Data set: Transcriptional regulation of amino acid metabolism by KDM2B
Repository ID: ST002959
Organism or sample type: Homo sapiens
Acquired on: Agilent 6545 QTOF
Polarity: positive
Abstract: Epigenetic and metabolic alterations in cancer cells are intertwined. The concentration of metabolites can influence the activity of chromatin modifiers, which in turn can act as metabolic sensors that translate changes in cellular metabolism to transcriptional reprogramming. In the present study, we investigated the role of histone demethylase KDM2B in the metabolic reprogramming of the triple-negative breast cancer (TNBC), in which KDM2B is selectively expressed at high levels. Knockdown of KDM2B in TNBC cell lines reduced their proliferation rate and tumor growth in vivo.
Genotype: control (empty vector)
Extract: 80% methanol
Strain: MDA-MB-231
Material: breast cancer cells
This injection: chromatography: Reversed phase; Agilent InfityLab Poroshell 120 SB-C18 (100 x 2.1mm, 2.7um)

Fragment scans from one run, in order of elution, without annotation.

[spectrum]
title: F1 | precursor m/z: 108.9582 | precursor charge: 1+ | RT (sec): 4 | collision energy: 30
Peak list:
53.039 (23),
67.055 (100),
80.050 (50),
81.070 (54)

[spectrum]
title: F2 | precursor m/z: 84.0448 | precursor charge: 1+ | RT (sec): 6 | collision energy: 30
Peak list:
55.055 (7),
56.050 (19),
56.966 (2),
71.952 (3),
84.045 (100)

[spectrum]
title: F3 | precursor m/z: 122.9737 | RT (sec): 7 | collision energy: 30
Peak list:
67.055 (29),
79.055 (79),
81.071 (57),
90.904 (48),
95.050 (100),
96.045 (42)

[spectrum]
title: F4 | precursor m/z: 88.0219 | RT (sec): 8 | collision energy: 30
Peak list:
56.050 (3),
60.045 (2),
69.071 (2),
70.066 (100),
72.999 (7)

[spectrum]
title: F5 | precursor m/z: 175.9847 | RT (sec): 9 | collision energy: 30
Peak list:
62.990 (2),
74.938 (3),
86.007 (2),
88.022 (100),
89.025 (3),
94.066 (2),
95.017 (2),
98.985 (2),
103.940 (2),
114.957 (29),
115.964 (14),
116.972 (11),
117.980 (22),
130.033 (88),
131.036 (6),
132.967 (11),
133.975 (2),
137.063 (2),
143.959 (5),
149.023 (2),
161.009 (3),
161.969 (8)

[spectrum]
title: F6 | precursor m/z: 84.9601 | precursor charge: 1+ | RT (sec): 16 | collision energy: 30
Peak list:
56.050 (100),
56.966 (18),
67.055 (14),
71.952 (31),
84.960 (87)

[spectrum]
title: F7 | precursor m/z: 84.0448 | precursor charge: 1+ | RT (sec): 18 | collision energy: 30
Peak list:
55.055 (7),
56.050 (21),
56.966 (3),
67.055 (3),
71.952 (3),
84.045 (100)

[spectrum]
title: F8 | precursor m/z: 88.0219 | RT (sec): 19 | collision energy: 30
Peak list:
56.050 (4),
69.070 (4),
70.066 (100),
72.999 (9)

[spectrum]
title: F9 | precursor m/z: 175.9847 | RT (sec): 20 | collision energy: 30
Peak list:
62.990 (2),
74.938 (4),
86.007 (3),
88.022 (100),
89.025 (4),
90.018 (2),
92.949 (2),
94.066 (2),
95.017 (3),
103.940 (2),
114.957 (23),
115.964 (13),
116.973 (8),
117.980 (19),
130.033 (86),
131.036 (4),
132.028 (2),
132.967 (9),
133.975 (3),
143.959 (3),
161.008 (3),
161.969 (6)

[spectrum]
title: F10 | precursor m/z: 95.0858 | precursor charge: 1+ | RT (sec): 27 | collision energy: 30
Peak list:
55.055 (11),
67.055 (76),
72.023 (16),
95.086 (100)

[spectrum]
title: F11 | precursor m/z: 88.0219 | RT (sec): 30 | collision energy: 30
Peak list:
56.051 (3),
69.071 (5),
70.066 (100),
72.999 (7)

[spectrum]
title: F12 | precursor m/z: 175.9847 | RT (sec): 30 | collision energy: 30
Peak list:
57.070 (2),
62.990 (2),
74.938 (2),
86.006 (3),
88.022 (100),
89.026 (4),
90.018 (2),
94.066 (2),
95.016 (2),
103.940 (2),
106.964 (2),
114.957 (24),
115.964 (13),
116.972 (9),
117.980 (20),
130.033 (91),
131.036 (6),
132.967 (9),
133.975 (2),
143.959 (4),
161.009 (3),
161.968 (5)

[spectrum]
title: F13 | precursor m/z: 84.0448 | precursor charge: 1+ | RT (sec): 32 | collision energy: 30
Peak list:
55.055 (8),
56.050 (22),
56.966 (2),
69.883 (9),
71.952 (3),
81.020 (2),
84.045 (100)

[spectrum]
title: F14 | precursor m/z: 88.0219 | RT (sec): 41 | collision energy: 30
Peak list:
56.050 (3),
68.050 (3),
69.071 (3),
70.066 (100),
72.999 (10)

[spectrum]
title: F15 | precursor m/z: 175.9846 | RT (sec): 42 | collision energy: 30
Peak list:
62.990 (2),
72.938 (1),
74.938 (2),
86.006 (3),
88.022 (100),
89.026 (4),
90.018 (2),
95.016 (2),
103.940 (1),
114.957 (15),
115.965 (8),
116.973 (6),
117.980 (12),
130.033 (88),
131.036 (6),
132.027 (1),
132.967 (7),
133.975 (1),
143.959 (3),
149.023 (1),
161.009 (3),
161.969 (5)

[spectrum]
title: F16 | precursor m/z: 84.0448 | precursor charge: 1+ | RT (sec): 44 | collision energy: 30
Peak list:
55.055 (9),
56.050 (23),
56.966 (3),
71.952 (5),
84.045 (100)

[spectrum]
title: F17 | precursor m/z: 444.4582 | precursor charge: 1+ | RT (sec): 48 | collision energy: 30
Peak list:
53.931 (28),
57.071 (82),
61.011 (35),
71.086 (86),
75.026 (55),
77.006 (40),
81.000 (37),
85.102 (36),
96.996 (36),
117.074 (100),
135.083 (39),
152.057 (57),
189.166 (33),
283.282 (67),
301.295 (99),
315.307 (68),
357.354 (93)

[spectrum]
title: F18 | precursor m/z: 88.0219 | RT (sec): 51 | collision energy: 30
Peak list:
56.050 (4),
60.045 (2),
68.050 (2),
69.071 (4),
70.066 (100),
72.999 (9)

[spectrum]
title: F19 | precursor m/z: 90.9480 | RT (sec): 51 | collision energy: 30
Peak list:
55.935 (8),
60.045 (20),
72.082 (71),
72.938 (100),
90.948 (52)

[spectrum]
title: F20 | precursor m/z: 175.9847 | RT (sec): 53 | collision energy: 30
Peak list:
74.938 (3),
86.006 (2),
88.022 (100),
89.025 (4),
94.066 (2),
95.017 (2),
103.940 (2),
106.964 (2),
114.957 (17),
115.964 (10),
116.973 (7),
117.980 (15),
128.951 (2),
130.033 (89),
131.036 (5),
132.028 (2),
132.967 (7),
133.975 (2),
143.959 (4),
149.023 (2),
161.009 (3),
161.971 (4)

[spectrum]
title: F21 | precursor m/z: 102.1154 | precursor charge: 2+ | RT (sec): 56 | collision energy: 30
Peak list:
55.055 (2),
56.050 (2),
57.058 (27),
58.066 (49),
59.070 (2),
60.045 (2),
70.066 (3),
70.369 (2),
71.074 (100),
71.575 (7),
72.082 (52),
73.085 (2),
74.061 (6),
75.092 (2),
84.081 (17),
84.960 (8),
85.089 (43),
85.591 (5),
87.069 (2),
112.112 (29),
129.139 (5),
146.165 (2)

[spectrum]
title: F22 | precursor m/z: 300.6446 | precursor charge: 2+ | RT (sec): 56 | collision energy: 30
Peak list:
57.071 (28),
61.011 (11),
71.086 (28),
74.061 (24),
75.027 (12),
77.006 (10),
85.102 (20),
86.061 (42),
93.037 (10),
98.061 (12),
110.061 (12),
117.074 (17),
140.070 (7),
158.081 (16),
176.091 (65),
221.123 (10),
246.120 (10),
263.146 (100),
264.150 (10),
407.190 (47),
425.200 (61),
426.199 (9)

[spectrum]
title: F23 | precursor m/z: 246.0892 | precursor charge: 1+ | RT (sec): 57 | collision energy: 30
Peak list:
72.082 (2),
113.035 (2),
153.984 (2),
159.023 (4),
182.050 (1),
183.914 (2),
187.016 (3),
198.069 (4),
199.076 (8),
200.085 (7),
201.923 (2),
213.056 (2),
213.925 (2),
214.065 (1),
215.082 (2),
216.078 (50),
217.082 (1),
218.095 (100),
219.098 (5),
230.057 (5),
232.074 (18),
246.091 (15)

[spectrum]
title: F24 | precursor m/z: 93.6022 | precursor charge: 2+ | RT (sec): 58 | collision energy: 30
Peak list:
55.055 (2),
56.050 (2),
57.058 (50),
57.560 (3),
58.066 (19),
70.066 (9),
71.074 (100),
71.575 (8),
72.082 (30),
73.085 (1),
84.081 (17),
85.089 (14),
85.591 (2),
112.113 (34),
113.116 (2)

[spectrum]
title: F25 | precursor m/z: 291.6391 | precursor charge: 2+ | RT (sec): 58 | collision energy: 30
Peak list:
70.066 (4),
74.061 (23),
85.030 (5),
86.061 (38),
98.061 (12),
110.060 (10),
140.070 (5),
158.081 (12),
176.091 (43),
177.095 (4),
199.077 (6),
232.921 (6),
246.121 (10),
250.932 (4),
253.880 (8),
256.134 (18),
263.146 (56),
264.149 (4),
365.169 (10),
390.163 (10),
407.191 (100),
408.190 (12)

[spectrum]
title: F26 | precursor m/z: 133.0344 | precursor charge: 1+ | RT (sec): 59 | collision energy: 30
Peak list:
55.935 (5),
56.943 (83),
68.983 (34),
71.967 (5),
72.938 (35),
74.953 (35),
86.994 (52),
88.022 (49),
88.969 (33),
90.948 (38),
96.109 (4),
101.009 (8),
102.948 (14),
104.963 (100),
114.988 (8),
118.943 (55),
120.958 (5),
122.974 (14)

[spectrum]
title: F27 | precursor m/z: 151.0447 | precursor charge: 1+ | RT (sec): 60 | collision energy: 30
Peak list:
55.935 (1),
56.943 (3),
68.983 (21),
72.938 (5),
74.954 (6),
86.993 (37),
87.994 (2),
88.969 (14),
89.941 (1),
90.948 (5),
101.009 (46),
102.010 (2),
102.948 (2),
104.964 (22),
105.935 (2),
114.987 (24),
119.020 (100),
120.020 (5),
122.974 (3),
132.999 (50),
134.000 (4),
137.029 (11)

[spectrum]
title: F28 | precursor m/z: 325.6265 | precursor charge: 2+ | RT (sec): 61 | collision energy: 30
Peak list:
70.837 (19),
74.061 (47),
98.061 (27),
140.072 (15),
158.081 (13),
169.035 (17),
172.182 (20),
176.091 (76),
179.589 (42),
186.081 (20),
192.079 (13),
195.086 (26),
206.079 (16),
215.082 (13),
254.118 (20),
263.146 (100),
303.129 (31),
308.161 (13),
333.151 (22),
371.153 (64),
372.157 (20),
407.191 (19)

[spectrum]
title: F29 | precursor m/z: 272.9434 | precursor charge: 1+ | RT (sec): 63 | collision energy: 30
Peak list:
90.978 (100),
204.958 (4),
214.937 (1),
240.915 (2),
258.929 (2)

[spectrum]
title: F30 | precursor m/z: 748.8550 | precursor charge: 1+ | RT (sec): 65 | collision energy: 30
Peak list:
90.977 (43),
158.964 (47),
204.956 (8),
205.958 (1),
226.953 (100),
227.955 (2),
272.946 (72),
273.945 (8),
340.932 (9),
362.927 (1),
408.918 (2)
